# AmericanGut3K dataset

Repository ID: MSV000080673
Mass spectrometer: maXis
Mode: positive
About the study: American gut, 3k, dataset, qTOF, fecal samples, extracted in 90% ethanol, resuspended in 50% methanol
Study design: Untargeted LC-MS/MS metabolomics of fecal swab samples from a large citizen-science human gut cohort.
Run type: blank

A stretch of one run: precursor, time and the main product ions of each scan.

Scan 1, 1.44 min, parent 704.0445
[84.959:3], [200.832:5], [206.967:3], [246.109:3], [294.932:3], [337.023:3], [498.012:4], [519.996:3], [602.018:12], [614.738:3], [624.665:3], [644.013:100], [645.015:14], [645.695:3], [685.980:4]

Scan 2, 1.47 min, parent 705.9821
[82.949:5], [84.961:3], [201.083:3], [208.968:5], [257.883:3], [260.973:4], [269.969:6], [270.986:4], [353.672:4], [385.934:4], [394.976:4], [404.876:4], [424.363:5], [438.975:3], [541.997:3], [572.726:5], [583.737:3], [592.743:4], [596.307:5], [602.028:11], [606.665:5], [622.040:5], [631.246:3], [643.875:3], [643.938:6], [644.005:100], [644.186:4], [645.004:14], [646.028:3], [654.550:4], [658.006:5], [685.982:7], [705.982:42]

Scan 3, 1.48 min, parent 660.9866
[393.982:37], [509.980:42], [547.683:38], [578.316:73], [622.032:33], [635.032:75], [660.989:100]

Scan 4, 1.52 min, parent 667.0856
[181.953:6], [227.926:6], [285.964:8], [308.009:4], [333.951:4], [349.960:9], [351.958:6], [354.946:8], [398.976:7], [413.972:8], [417.079:5], [443.974:7], [455.986:5], [475.988:20], [484.144:5], [495.991:4], [499.700:5], [518.222:5], [539.960:5], [540.008:4], [558.582:5], [566.825:5], [571.686:4], [578.143:4], [579.872:5], [594.927:7], [602.470:6], [619.723:6], [621.506:13], [621.904:6], [622.027:100], [623.032:42], [626.753:4], [629.937:4]

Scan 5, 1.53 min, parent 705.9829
[84.913:4], [212.976:3], [269.938:3], [469.054:3], [602.027:14], [644.013:100], [645.024:17], [645.960:3], [658.009:4], [686.977:3], [705.983:46]

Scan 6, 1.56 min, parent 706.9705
[228.970:7], [288.933:7], [371.964:7], [435.913:6], [457.981:5], [479.158:6], [517.996:4], [519.994:6], [571.599:4], [571.966:4], [576.873:5], [580.310:4], [582.011:4], [602.024:15], [603.027:8], [621.855:4], [627.779:5], [637.466:6], [641.406:8], [643.726:5], [644.011:100], [645.002:12], [646.025:4], [647.593:5], [650.741:4], [660.003:5], [678.011:5], [685.983:22]

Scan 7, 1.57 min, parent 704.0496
[84.910:4], [232.988:6], [435.989:4], [511.952:6], [528.016:4], [535.143:5], [543.926:5], [555.947:5], [561.992:4], [563.015:4], [568.728:5], [602.013:14], [617.979:8], [622.029:4], [634.806:5], [643.937:5], [644.007:100], [645.011:16], [645.110:5], [657.989:8], [685.967:4]

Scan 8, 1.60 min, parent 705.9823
[376.849:4], [439.967:4], [455.970:3], [456.309:5], [574.973:3], [602.025:6], [613.199:3], [623.020:3], [644.011:100], [645.014:11], [646.009:4], [675.927:3], [686.004:4], [705.980:47]

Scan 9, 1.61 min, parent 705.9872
[248.978:9], [269.939:5], [290.005:5], [331.949:5], [336.105:5], [428.961:6], [459.970:4], [478.310:4], [502.008:5], [517.822:4], [525.729:4], [544.936:5], [549.349:5], [557.854:5], [562.012:5], [571.957:5], [582.019:9], [584.003:4], [597.342:6], [600.160:9], [602.015:31], [602.985:4], [606.479:8], [610.726:5], [622.030:5], [623.015:5], [639.529:7], [640.061:5], [644.011:100], [644.966:12], [645.021:27], [645.967:5], [666.146:5], [668.001:8], [685.978:8], [705.979:66]

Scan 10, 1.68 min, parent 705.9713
[186.963:3], [323.944:4], [336.179:4], [602.026:6], [603.044:5], [644.010:100], [645.017:14], [687.184:3], [705.982:51]

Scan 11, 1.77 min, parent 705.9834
[84.077:6], [89.107:6], [245.943:4], [254.937:9], [267.945:17], [342.994:5], [382.996:4], [383.048:6], [427.915:5], [455.985:4], [517.991:6], [532.952:4], [538.010:4], [564.692:5], [581.826:5], [582.014:8], [582.046:6], [602.027:12], [603.034:4], [620.735:4], [644.014:100], [645.017:23], [646.034:10], [648.266:4], [650.936:8], [658.986:6], [668.011:5], [669.735:5], [675.022:7], [685.987:7], [687.972:4], [689.948:6], [705.979:53]

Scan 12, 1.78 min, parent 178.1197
[84.960:17], [119.051:14], [120.053:8], [130.999:10], [142.932:5], [148.980:9], [149.021:5], [167.023:8], [178.122:100]

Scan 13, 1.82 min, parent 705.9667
[83.020:6], [86.908:10], [88.112:6], [215.963:5], [227.963:5], [234.878:8], [252.933:5], [254.927:5], [275.917:6], [285.950:6], [289.941:6], [333.945:10], [339.186:8], [361.946:7], [381.922:6], [389.910:5], [394.783:6], [415.495:10], [497.994:5], [498.454:8], [518.005:7], [521.013:6], [538.010:11], [572.643:7], [602.023:12], [603.019:7], [617.972:5], [622.039:8], [623.343:9], [634.962:6], [644.010:100], [645.016:19], [677.991:6], [686.101:5], [702.421:6], [705.973:55]

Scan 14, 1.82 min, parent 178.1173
[84.957:100], [96.937:28], [116.984:42], [119.049:83], [120.969:28], [131.001:30], [149.016:45], [150.015:37], [154.940:31], [158.965:44], [160.089:37], [160.958:28], [162.968:45]

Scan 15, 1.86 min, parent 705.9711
[84.959:4], [86.097:5], [232.946:4], [252.926:4], [270.919:4], [284.925:6], [307.998:4], [347.910:5], [447.249:4], [453.991:3], [458.804:5], [497.994:3], [506.895:3], [541.998:7], [562.847:3], [566.699:4], [582.014:8], [602.015:10], [603.032:3], [622.012:6], [644.018:100], [645.011:9], [655.813:4], [681.423:3], [685.981:7], [705.963:32]

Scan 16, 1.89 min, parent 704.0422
[84.081:10], [125.992:8], [160.926:6], [205.987:6], [229.918:6], [274.927:6], [290.993:8], [331.216:6], [333.939:5], [347.927:8], [351.960:7], [354.016:6], [410.863:6], [429.382:7], [435.966:7], [458.984:5], [473.861:5], [486.992:9], [499.943:5], [528.979:9], [539.984:7], [556.824:7], [583.015:5], [602.008:20], [603.007:8], [610.868:6], [617.972:5], [643.918:6], [644.006:100], [645.013:15], [660.036:5]

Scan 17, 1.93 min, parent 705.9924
[86.094:4], [216.926:4], [228.970:4], [243.932:4], [248.979:5], [251.928:5], [271.982:8], [287.941:7], [307.926:6], [383.921:4], [413.918:7], [446.883:4], [455.976:4], [485.320:5], [520.000:5], [532.893:7], [562.007:5], [582.023:6], [602.021:15], [620.973:4], [623.043:4], [634.498:4], [644.012:100], [645.017:11], [657.981:5], [677.991:4], [685.968:7]

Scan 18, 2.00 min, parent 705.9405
[86.096:7], [140.068:4], [227.959:7], [247.923:4], [251.933:4], [270.002:7], [274.926:5], [331.971:6], [334.937:5], [422.131:6], [425.121:4], [435.973:5], [455.976:7], [460.936:5], [476.734:6], [506.937:7], [517.994:4], [539.986:7], [582.019:6], [595.925:5], [601.957:5], [602.024:15], [603.039:7], [611.986:6], [617.965:4], [640.203:7], [643.444:4], [643.941:12], [644.012:100], [645.021:16], [657.992:4], [677.979:4], [685.986:13]

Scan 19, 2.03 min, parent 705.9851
[86.096:5], [212.914:6], [341.236:3], [406.040:5], [409.368:4], [411.971:4], [455.992:3], [474.189:7], [518.008:4], [525.331:6], [540.020:3], [557.159:3], [582.000:5], [584.757:4], [590.741:4], [592.982:4], [602.021:19], [603.025:5], [609.123:4], [621.980:3], [622.025:4], [644.011:100], [644.988:8], [645.030:14], [646.004:3], [659.117:4], [666.953:3], [678.993:3], [705.980:47]

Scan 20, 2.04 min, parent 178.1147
[91.050:42], [119.050:100], [125.962:25], [130.966:37], [131.004:45], [134.009:31], [134.959:46], [135.949:37], [143.109:45], [158.963:85]

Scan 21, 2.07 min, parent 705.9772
[212.913:5], [248.973:4], [257.815:6], [311.961:8], [316.935:4], [329.945:6], [332.943:6], [353.004:5], [355.228:5], [373.956:5], [406.915:6], [415.975:6], [416.750:5], [433.970:5], [455.990:4], [471.919:6], [476.429:6], [507.951:4], [519.017:5], [519.982:5], [574.969:6], [577.944:5], [582.009:5], [591.972:5], [602.017:10], [621.450:8], [622.755:4], [623.047:4], [635.742:4], [643.904:5], [644.010:100], [650.892:4], [678.998:5], [705.977:33]

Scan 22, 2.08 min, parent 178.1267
[84.958:54], [112.987:31], [119.049:100], [121.012:18], [130.964:27], [136.934:30], [150.012:28], [153.959:19], [160.972:27]

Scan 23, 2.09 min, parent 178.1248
[84.959:5], [119.049:13], [133.067:5], [135.947:4], [148.105:7], [149.015:8], [150.011:4], [154.938:5], [167.024:4], [178.122:100]

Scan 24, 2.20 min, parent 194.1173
[89.062:3], [111.937:3], [116.959:4], [119.084:6], [135.043:18], [142.975:9], [146.115:4], [148.986:5], [164.983:8], [165.976:5], [170.977:10], [194.119:100]

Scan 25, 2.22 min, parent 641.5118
[229.062:27], [245.938:27], [246.985:28], [269.937:30], [294.935:40], [321.262:60], [373.959:32], [397.970:33], [436.871:27], [464.871:37], [602.024:100], [606.240:42], [624.028:28], [626.511:32]

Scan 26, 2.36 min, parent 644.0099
[87.044:4], [247.035:6], [256.872:8], [289.879:5], [306.906:5], [318.999:6], [331.955:4], [355.952:5], [394.945:3], [403.183:7], [462.954:4], [471.232:4], [476.693:5], [487.837:5], [497.880:4], [505.809:6], [518.008:5], [518.045:3], [544.607:8], [585.120:5], [602.019:4], [603.000:5], [603.039:3], [623.030:3], [630.906:5], [632.252:6], [640.357:5], [641.017:13], [642.024:10], [642.255:5], [644.008:100]

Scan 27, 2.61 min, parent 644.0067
[125.991:2], [170.971:4], [171.067:3], [207.039:3], [212.916:3], [225.975:2], [251.961:2], [287.957:3], [306.893:3], [308.965:3], [318.930:2], [331.863:2], [331.954:3], [336.927:3], [362.746:3], [387.988:5], [468.100:4], [485.158:4], [501.000:3], [503.990:3], [536.093:3], [545.878:4], [552.979:2], [559.945:3], [569.947:3], [585.484:3], [586.821:3], [590.789:2], [592.470:3], [602.022:3], [612.890:3], [625.146:2], [641.001:11], [641.256:3], [641.512:5], [644.011:100]

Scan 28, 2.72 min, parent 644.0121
[186.958:3], [225.976:2], [235.038:2], [240.978:2], [267.167:4], [276.128:2], [284.156:2], [309.038:3], [327.061:3], [330.935:2], [369.013:3], [370.956:2], [384.181:3], [384.759:2], [405.874:2], [444.699:3], [465.757:3], [469.532:2], [496.921:2], [539.995:3], [540.993:3], [553.933:3], [557.586:4], [564.040:4], [576.712:3], [583.009:5], [602.027:10], [604.022:3], [623.025:3], [637.976:2], [641.006:9], [641.240:3], [641.459:5], [641.513:14], [641.782:6], [644.014:100]

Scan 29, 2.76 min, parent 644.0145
[167.102:4], [170.028:3], [191.179:3], [225.996:2], [248.913:3], [271.924:4], [331.014:4], [352.027:4], [371.037:3], [410.205:3], [487.977:6], [488.502:4], [501.128:4], [501.985:3], [509.919:3], [514.841:3], [518.023:3], [539.789:5], [542.199:3], [562.012:4], [579.952:6], [599.777:3], [599.868:4], [602.023:20], [603.050:3], [617.919:4], [617.975:3], [637.549:3], [637.971:4], [640.038:4], [641.000:25], [641.508:8], [641.724:3], [642.002:5], [642.504:4], [644.010:100]

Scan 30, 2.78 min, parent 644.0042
[187.944:4], [190.969:4], [213.081:4], [226.923:4], [232.925:4], [247.932:4], [264.888:3], [274.841:4], [288.923:6], [310.793:5], [330.936:4], [371.935:4], [390.879:4], [405.119:6], [415.971:4], [417.050:7], [418.807:6], [476.912:5], [497.915:4], [515.226:4], [521.219:3], [532.902:8], [537.927:3], [543.006:3], [547.012:4], [583.458:4], [602.028:21], [603.024:5], [614.935:4], [622.007:3], [640.943:10], [641.007:19], [641.251:6], [641.512:4], [641.963:6], [644.010:100]

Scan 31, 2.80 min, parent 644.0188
[115.036:27], [169.952:24], [186.956:18], [249.034:15], [250.016:29], [254.929:19], [280.037:20], [288.927:18], [290.002:15], [318.872:18], [319.009:35], [358.742:16], [374.983:15], [379.796:25], [391.202:17], [410.345:26], [415.972:38], [455.989:18], [468.882:20], [493.077:16], [516.058:19], [518.022:25], [530.804:25], [559.940:24], [562.016:15], [582.021:34], [590.398:28], [601.041:15], [602.016:25], [619.234:15], [622.014:31], [630.592:29], [632.779:20], [641.000:100], [642.019:46], [642.491:21]

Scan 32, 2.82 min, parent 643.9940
[240.996:17], [252.940:20], [332.994:18], [353.939:26], [356.837:22], [394.930:18], [399.770:23], [443.011:27], [455.004:17], [455.986:30], [460.839:32], [467.527:27], [468.799:16], [469.036:26], [497.110:21], [499.986:20], [519.995:16], [521.660:21], [523.673:32], [523.710:21], [539.878:21], [541.193:23], [549.789:17], [561.223:18], [570.642:21], [584.407:20], [596.772:18], [602.029:100], [603.021:48], [606.903:25], [610.968:26], [613.932:22], [631.011:25], [641.002:86], [641.502:42], [642.014:31]

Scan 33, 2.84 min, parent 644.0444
[143.995:16], [177.957:12], [279.982:17], [319.083:24], [348.974:19], [386.921:12], [393.977:16], [408.952:11], [431.058:17], [441.038:24], [442.972:11], [455.976:12], [466.983:18], [471.744:15], [480.928:11], [498.729:14], [499.401:16], [508.883:11], [518.002:11], [530.872:13], [561.021:18], [602.027:34], [603.021:14], [622.038:20], [622.191:11], [640.963:22], [641.013:100]

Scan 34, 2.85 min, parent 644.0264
[147.949:8], [209.946:13], [230.079:13], [235.120:18], [247.942:15], [309.950:12], [312.930:12], [332.936:9], [371.366:15], [374.940:20], [384.850:18], [400.722:9], [404.732:9], [413.983:13], [418.960:12], [425.150:12], [440.784:9], [501.882:9], [517.990:10], [527.908:9], [540.003:11], [541.013:11], [551.052:9], [560.029:11], [567.043:10], [581.967:17], [582.895:15], [602.022:26], [603.043:9], [616.960:8], [617.971:13], [622.012:13], [641.003:100], [641.519:10], [641.970:12], [642.017:9]

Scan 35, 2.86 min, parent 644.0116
[170.968:6], [204.926:5], [234.036:9], [237.961:6], [247.936:8], [274.928:7], [288.990:8], [290.989:6], [298.941:4], [308.928:8], [328.119:7], [359.096:5], [370.794:6], [373.962:7], [387.037:6], [401.977:8], [402.924:6], [406.979:9], [427.115:7], [429.079:8], [517.993:7], [527.221:5], [535.950:6], [559.227:6], [582.017:6], [583.045:4], [602.017:34], [603.011:9], [608.425:10], [620.431:6], [622.045:11], [640.804:8], [640.999:33], [641.439:10], [641.500:14], [644.009:100]

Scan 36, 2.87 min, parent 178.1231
[119.049:31], [126.963:10], [130.889:5], [130.992:15], [135.070:5], [141.931:7], [154.050:8], [154.944:5], [167.025:8], [178.124:100]

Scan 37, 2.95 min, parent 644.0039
[121.102:5], [212.856:4], [258.875:4], [310.154:5], [314.089:6], [320.212:7], [323.225:4], [328.995:6], [337.018:5], [342.062:4], [362.936:4], [399.247:5], [409.756:5], [417.959:5], [418.808:4], [457.971:4], [464.928:5], [477.465:7], [495.869:4], [529.952:4], [539.004:4], [541.085:7], [544.231:6], [552.461:8], [563.170:8], [571.150:4], [602.018:11], [603.062:7], [618.850:4], [622.015:5], [640.997:18], [641.056:4], [641.502:16], [641.729:4], [642.024:5], [644.014:100]

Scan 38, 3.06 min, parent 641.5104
[144.004:35], [229.922:29], [246.935:37], [260.981:40], [310.945:52], [329.947:68], [337.005:40], [338.909:35], [343.060:42], [409.987:68], [423.811:51], [454.001:38], [455.137:37], [459.978:32], [467.123:31], [472.785:51], [478.979:35], [496.727:31], [498.963:37], [500.093:45], [506.855:26], [521.992:25], [534.114:42], [538.016:28], [539.098:45], [540.055:34], [556.159:45], [578.574:26], [582.971:29], [584.247:25], [587.968:26], [599.954:26], [602.021:91], [603.010:62], [637.978:29], [641.501:100]

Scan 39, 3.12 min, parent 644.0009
[137.071:36], [138.964:25], [143.007:46], [212.912:24], [244.879:36], [246.916:25], [290.936:28], [330.975:35], [344.832:42], [352.955:51], [353.961:33], [355.193:42], [364.397:46], [387.313:33], [419.039:32], [437.443:26], [455.993:29], [464.108:26], [485.917:40], [517.848:47], [518.014:28], [526.032:31], [534.708:35], [535.973:31], [541.927:28], [541.969:40], [568.582:49], [577.073:29], [583.023:31], [602.014:47], [603.032:50], [606.841:25], [624.019:43], [637.985:24], [640.981:100], [641.509:82]

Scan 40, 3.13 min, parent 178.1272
[88.049:6], [91.052:14], [122.024:7], [122.078:3], [130.995:9], [149.004:4], [149.020:6], [158.961:4], [167.022:11], [178.124:100]
